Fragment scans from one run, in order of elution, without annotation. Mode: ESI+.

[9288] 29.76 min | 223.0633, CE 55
vs (> 60 %): 61.047	64.979	65.097	65.986	89.900

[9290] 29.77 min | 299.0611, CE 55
vs (> 60 %): 62.759	66.565	70.454	70.518	72.214	98.842	124.101	132.784

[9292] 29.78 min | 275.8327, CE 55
vs (> 60 %): 50.080	76.942	151.969	169.162	203.073

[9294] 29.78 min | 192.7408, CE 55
vs (> 60 %): 50.125	52.914	56.183	74.517	74.876	123.088	153.315

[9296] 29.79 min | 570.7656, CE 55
vs (> 60 %): 53.665	57.781	59.642	63.881	116.394	227.311	272.524	369.137

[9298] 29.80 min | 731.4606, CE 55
vs (> 60 %): 51.055	53.077	147.812	158.804	381.736	395.034

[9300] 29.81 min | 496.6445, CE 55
vs (> 60 %): 50.319	51.225	53.281	61.535	61.605	68.729	78.478	188.936	278.042	432.472

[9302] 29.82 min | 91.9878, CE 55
vs (> 60 %): 67.960	70.954	80.742

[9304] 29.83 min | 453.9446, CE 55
vs (> 60 %): 59.888	71.911	122.145	323.237

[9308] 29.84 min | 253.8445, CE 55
vs (> 60 %): 51.893	66.389	68.479	109.410	117.662	197.244

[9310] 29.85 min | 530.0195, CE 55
vs (> 60 %): 51.948	91.090	139.148	144.190	394.330

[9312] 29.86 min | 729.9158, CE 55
vs (> 60 %): 64.295	70.709	118.494	137.364	161.440	193.044	202.430

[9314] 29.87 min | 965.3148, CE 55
vs (> 60 %): 70.577	75.569	79.749	80.835	81.075	115.967	148.820

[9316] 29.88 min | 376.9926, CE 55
vs (> 60 %): 50.131	54.084	56.840	58.670	60.836	62.989	64.110	64.578	121.672	134.264	139.447	196.705	255.119	302.442

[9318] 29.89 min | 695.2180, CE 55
vs (> 60 %): 147.895	183.920	212.086	219.267	659.673

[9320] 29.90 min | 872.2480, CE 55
vs (> 60 %): 62.911	163.182	517.349	791.609

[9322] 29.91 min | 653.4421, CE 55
vs (> 60 %): 127.958	207.831	394.735	408.426	421.862	503.825

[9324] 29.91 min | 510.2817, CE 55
vs (> 60 %): 81.063	270.859	324.077	425.887	506.439

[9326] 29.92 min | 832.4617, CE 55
vs (> 60 %): 74.049	134.863	194.777	393.289	491.538	785.015

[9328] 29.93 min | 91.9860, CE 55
vs (> 60 %): 56.376	59.163	70.733	79.880	83.074	83.627	89.144

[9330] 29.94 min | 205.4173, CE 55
vs (> 60 %): 52.748	61.779	62.687	76.469	115.877	148.962

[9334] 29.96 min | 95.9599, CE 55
vs (> 60 %): 53.576	54.602	57.933	88.577

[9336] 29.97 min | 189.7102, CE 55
vs (> 60 %): 50.489	51.740	89.732

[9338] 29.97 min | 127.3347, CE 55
vs (> 60 %): 52.796	54.388	62.112	77.150	81.016	108.131	125.005

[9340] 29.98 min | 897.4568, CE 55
vs (> 60 %): 108.983	110.912	428.717	472.540	485.227	527.787

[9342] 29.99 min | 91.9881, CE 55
vs (> 60 %): 56.706

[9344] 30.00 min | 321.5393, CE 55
vs (> 60 %): 65.065	81.959	129.137	144.882	175.225	179.098

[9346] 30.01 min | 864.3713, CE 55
vs (> 60 %): 61.953	258.055	434.092	525.164

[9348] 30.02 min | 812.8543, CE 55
vs (> 60 %): 72.985	77.783	107.913	122.741	154.401	221.203

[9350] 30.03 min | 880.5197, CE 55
vs (> 60 %): 68.713	160.364

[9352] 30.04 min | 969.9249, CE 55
vs (> 60 %): 91.933	333.050	549.930	912.130

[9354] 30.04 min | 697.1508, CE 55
vs (> 60 %): 62.616	75.489	103.326	132.282	297.496

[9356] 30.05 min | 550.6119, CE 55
vs (> 60 %): 50.436	52.474	56.633	65.473	78.049	92.179	93.273	103.667	107.670	142.019	398.953

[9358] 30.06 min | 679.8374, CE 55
vs (> 60 %): 78.054	151.054	261.770	406.118

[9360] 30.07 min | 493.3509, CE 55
vs (> 60 %): 91.986	364.258	428.954	434.510

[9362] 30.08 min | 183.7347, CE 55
vs (> 60 %): 67.319	70.673	80.547	87.721	119.054	127.929	153.813

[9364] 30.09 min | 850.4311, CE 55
vs (> 60 %): 73.892	99.884	182.961	599.713	660.203

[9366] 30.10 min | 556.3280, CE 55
vs (> 60 %): 51.356	52.250	83.422	96.465	119.505	128.027	130.457	206.346	246.161

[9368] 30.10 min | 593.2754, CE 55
vs (> 60 %): 55.773	58.209	62.279	70.764	82.629	113.621	301.793	463.999

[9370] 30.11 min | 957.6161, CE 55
vs (> 60 %): 79.988	82.954	235.833	246.890	397.185	699.547	767.453	818.014	843.732

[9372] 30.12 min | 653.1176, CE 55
vs (> 60 %): 74.080	116.716	332.418	336.167	357.296

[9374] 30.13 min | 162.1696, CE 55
vs (> 60 %): 57.387	58.349	69.296	71.196	90.629	126.158

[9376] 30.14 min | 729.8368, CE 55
vs (> 60 %): 54.454	62.695	79.573	133.841	273.153	300.456

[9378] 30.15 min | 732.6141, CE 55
vs (> 60 %): 366.232	523.025	545.106	546.848	680.798

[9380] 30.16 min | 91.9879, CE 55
vs (> 60 %): 50.055	67.450	71.974

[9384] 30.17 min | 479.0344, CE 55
vs (> 60 %): 79.978	153.009	238.298	418.808

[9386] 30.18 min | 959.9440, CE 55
vs (> 60 %): 90.995	100.909	194.943	283.967	313.872	339.366	451.913	594.578

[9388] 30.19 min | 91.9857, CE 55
vs (> 60 %): 57.847	70.305	82.448

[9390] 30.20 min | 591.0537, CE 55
vs (> 60 %): 60.077	171.104	213.000	261.951	374.206	547.203	556.657

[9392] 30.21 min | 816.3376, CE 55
vs (> 60 %): 198.065	238.952	272.102	297.193

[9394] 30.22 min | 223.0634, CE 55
vs (> 60 %): 58.565	59.161	78.446	85.079	104.844	114.441	127.887

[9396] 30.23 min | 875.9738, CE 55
vs (> 60 %): 75.975	176.059	283.722	353.919	710.880

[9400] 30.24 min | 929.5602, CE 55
vs (> 60 %): 69.962	315.780	367.116	516.551	540.350	752.507

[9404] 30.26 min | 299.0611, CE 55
vs (> 60 %): 50.569	50.750	66.212	97.994	103.226	148.174	166.503

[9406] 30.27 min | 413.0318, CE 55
vs (> 60 %): 57.061	71.057	91.015	146.860	169.858	352.175

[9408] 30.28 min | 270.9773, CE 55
vs (> 60 %): 61.992	65.011	66.048	221.102

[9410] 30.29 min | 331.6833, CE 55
vs (> 60 %): 62.017	143.175	146.055	155.108

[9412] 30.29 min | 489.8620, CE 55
vs (> 60 %): 76.076	83.997	126.088	193.992	210.186	220.885	237.089

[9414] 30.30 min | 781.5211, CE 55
vs (> 60 %): 125.897	180.081	202.113	382.387	634.267

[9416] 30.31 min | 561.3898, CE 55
vs (> 60 %): 54.404	63.966	64.094	78.757	101.203	125.500	132.341	148.244

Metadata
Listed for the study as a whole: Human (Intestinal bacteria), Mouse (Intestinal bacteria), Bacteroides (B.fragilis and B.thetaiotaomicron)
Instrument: Thermo Q-Exactive HF
Treatment: 13C-labelled inulin tracer
Method: Fmoc-derivatization-LC-HRMS
Material: microbial cells
Time: 24 h
Run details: sample source: Human feces
Dataset: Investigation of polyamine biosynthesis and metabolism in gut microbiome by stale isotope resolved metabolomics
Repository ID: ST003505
